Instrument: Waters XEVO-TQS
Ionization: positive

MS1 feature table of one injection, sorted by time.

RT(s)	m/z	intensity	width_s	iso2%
63	184.155	1.8e6	12	-
63	165.657	1.7e6	6	-
63	183.835	1.5e6	22	-
63	147.224	1.5e6	11	-
63	181.211	1.4e6	8	-
63	131.607	1.3e6	9	-
64	227.294	2.2e6	19	-
64	175.514	2.0e6	10	-
64	161.561	1.9e6	18	-
64	165.593	1.8e6	9	-
65	181.082	2.2e6	11	-
65	178.074	1.9e6	13	-
65	162.201	1.5e6	8	-
65	226.526	1.3e6	9	-
66	137.687	3.2e6	152	-
66	118.742	2.9e6	13	-
66	138.711	2.1e6	39	-
66	160.217	2.1e6	6	-
66	217.629	1.8e6	10	-
66	61.329	1.8e6	6	-
66	130.262	1.7e6	5	-
66	124.950	1.6e6	5	-
66	300.452	1.5e6	8	-
67	139.799	2.3e6	9	-
67	138.903	2.1e6	28	-
67	140.055	2.0e6	9	-
67	256.545	1.9e6	33	-
67	192.219	1.7e6	10	-
67	163.289	1.6e6	8	-
68	121.750	2.3e6	36	-
68	140.119	1.5e6	6	-
69	120.662	3.0e6	41	-
69	216.989	2.9e6	45	-
69	180.570	2.9e6	83	-
69	119.446	2.6e6	48	-
69	143.127	2.5e6	49	-
69	173.786	2.5e6	4	-
69	149.528	1.9e6	4	-
69	150.296	1.7e6	22	-
69	194.780	1.7e6	22	-
69	149.464	1.6e6	7	-
70	142.487	2.6e6	4	-
70	217.117	2.5e6	22	-
70	142.679	2.4e6	42	-
70	138.647	2.1e6	9	-
70	138.327	1.8e6	4	-
70	139.863	1.7e6	21	-
70	139.031	1.7e6	35	-
70	191.323	1.5e6	16	-
70	147.032	1.5e6	6	-
71	132.375	2.4e6	5	-
71	176.218	2.4e6	70	-
71	121.622	2.4e6	43	-
71	194.908	2.2e6	29	-
71	143.063	2.2e6	8	-
71	131.799	1.4e6	10	-
72	161.369	2.4e6	67	-
72	191.451	2.3e6	13	-
72	161.433	2.1e6	25	-
72	202.396	1.9e6	29	-
72	216.541	1.9e6	13	-
73	138.967	2.6e6	26	-
73	184.027	2.2e6	7	-
73	173.530	2.1e6	22	-
74	203.228	3.1e6	31	-
74	217.053	2.5e6	116	-
74	146.968	2.4e6	11	-
74	133.911	2.2e6	17	-
74	119.190	2.0e6	17	-
74	191.387	2.0e6	8	-
74	131.863	1.9e6	18	-
74	139.095	1.8e6	12	-
74	139.735	1.8e6	14	-
74	195.164	1.6e6	9	-
74	132.055	1.3e6	6	-
75	138.583	2.0e6	36	-
75	179.034	1.9e6	10	-
75	159.449	1.9e6	22	-
75	278.370	1.5e6	7	-
76	120.598	2.9e6	36	-
76	121.878	2.8e6	63	-
76	61.329	2.7e6	12	-
76	138.775	2.2e6	39	-
76	177.818	2.1e6	18	-
76	146.520	1.5e6	15	-
76	99.284	1.4e6	9	-
77	121.686	2.4e6	33	-
77	217.181	2.2e6	6	-
77	256.353	2.1e6	19	-
77	120.726	2.0e6	78	-
77	173.658	2.0e6	15	-
77	160.153	1.9e6	25	-
78	159.513	2.6e6	68	-
78	191.515	2.3e6	14	-
78	256.609	2.2e6	24	-
78	195.036	2.1e6	36	-
78	180.506	1.8e6	30	-
78	216.797	1.8e6	8	-
78	149.336	1.7e6	13	-
79	173.914	3.1e6	51	-
